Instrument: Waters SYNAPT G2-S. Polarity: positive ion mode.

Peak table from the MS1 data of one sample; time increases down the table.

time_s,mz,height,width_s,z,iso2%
528,578.2815,3.3e3,38,-,-
528,659.3385,2.2e3,21,-,-
528,601.3014,2.1e3,22,-,-
528,650.3142,1.7e3,35,-,-
528,847.4337,1.7e3,17,-,-
533,780.3792,8.3e3,16,-,-
533,720.3484,4.4e3,65,-,-
533,629.3294,3.2e3,47,-,-
533,842.4092,2.7e3,26,-,-
533,802.4018,2.5e3,26,-,-
533,753.3530,2.2e3,60,-,-
533,809.3703,2.0e3,35,-,-
533,723.3375,2.0e3,42,-,-
536,532.4377,9.8e3,16,3,-
536,638.7263,7.9e3,21,-,-
536,638.9251,7.3e3,21,-,-
536,808.0277,6.3e3,12,-,-
536,532.2713,5.9e3,16,3,-
536,639.3241,5.1e3,30,-,-
536,638.5234,5.0e3,16,-,-
536,798.4065,4.7e3,21,-,-
536,826.3985,3.3e3,81,-,-
536,722.3599,3.0e3,55,-,-
536,644.3192,2.5e3,35,-,-
536,800.3821,2.5e3,60,-,-
536,683.3497,2.2e3,21,-,-
536,823.4167,1.9e3,35,-,-
540,113.9639,4.8e3,374,-,-
540,836.3888,2.7e3,47,-,-
540,783.4028,2.5e3,47,-,-
540,759.2084,1.9e3,26,-,-
545,795.4069,5.7e3,39,-,-
545,675.3405,4.2e3,47,-,-
545,664.3402,2.1e3,30,-,-
545,725.3486,2.1e3,25,-,-
545,641.3310,1.9e3,51,-,-
549,745.3695,3.8e3,35,-,-
549,686.8900,3.8e3,22,-,-
549,721.3559,3.5e3,38,2,-
549,744.3493,3.4e3,46,-,-
549,816.3768,3.0e3,76,-,-
549,772.3813,2.5e3,47,-,-
549,803.3925,2.4e3,77,-,-
549,675.3222,1.9e3,33,-,-
549,715.3602,1.8e3,42,-,-
554,846.4215,3.4e3,46,-,-
554,702.3409,3.3e3,33,-,-
554,761.3574,2.6e3,33,-,-
554,780.3672,2.5e3,21,-,-
554,638.3228,2.0e3,30,-,-
558,753.3657,7.0e3,21,-,-
558,678.3305,3.8e3,30,1,-
558,777.3958,3.5e3,38,-,-
558,733.3742,2.8e3,22,-,-
558,812.3842,2.5e3,42,-,-
558,813.4251,2.3e3,26,-,-
558,680.3542,2.3e3,21,-,-
563,843.4097,2.4e3,33,-,-
566,297.0574,3.7e3,84,-,-
570,757.3879,8.3e3,12,-,-
570,693.3516,3.7e3,21,-,-
575,833.3889,6.2e3,13,-,-
575,711.3524,5.4e3,16,-,-
575,794.3923,4.7e3,25,-,-
584,783.3815,1.0e4,34,-,-
584,655.3265,8.4e3,27,-,-
584,732.3507,7.5e3,49,-,-
588,756.5923,1.0e4,22,-,-
588,808.3911,9.9e3,31,-,-
588,801.9057,9.8e3,31,-,-
588,803.2383,9.6e3,27,-,-
588,797.3837,9.5e3,49,1,-
588,844.4001,7.4e3,27,-,-
588,817.3941,6.7e3,34,-,-
593,840.5534,9.6e3,31,-,-
593,793.3875,8.9e3,47,-,-
593,848.3998,7.9e3,49,-,-
593,819.3935,7.9e3,40,-,-
593,747.3563,7.4e3,56,-,-
593,767.3672,6.4e3,49,-,-
593,836.2428,5.4e3,45,-,-
597,784.1487,9.8e3,27,-,-
597,809.3900,8.5e3,53,-,-
597,810.3915,7.9e3,31,-,-
597,788.3782,7.5e3,22,-,-
601,769.3713,7.8e3,45,-,-
606,780.3812,8.9e3,40,-,-
606,824.4239,5.8e3,66,-,-
619,825.4427,6.8e3,31,-,-
619,847.7462,6.4e3,48,-,-
624,848.4136,4.4e3,52,-,-
628,325.2506,7.8e3,25,-,-
637,574.2155,7.0e3,30,-,-
637,847.4021,3.9e3,43,-,-
637,840.1138,2.8e3,30,-,-
637,848.4567,2.7e3,30,-,-
640,317.2244,8.5e3,18,-,-
640,822.4321,5.7e3,30,-,-
645,640.2688,3.6e3,23,-,-
645,828.3571,2.4e3,30,-,-
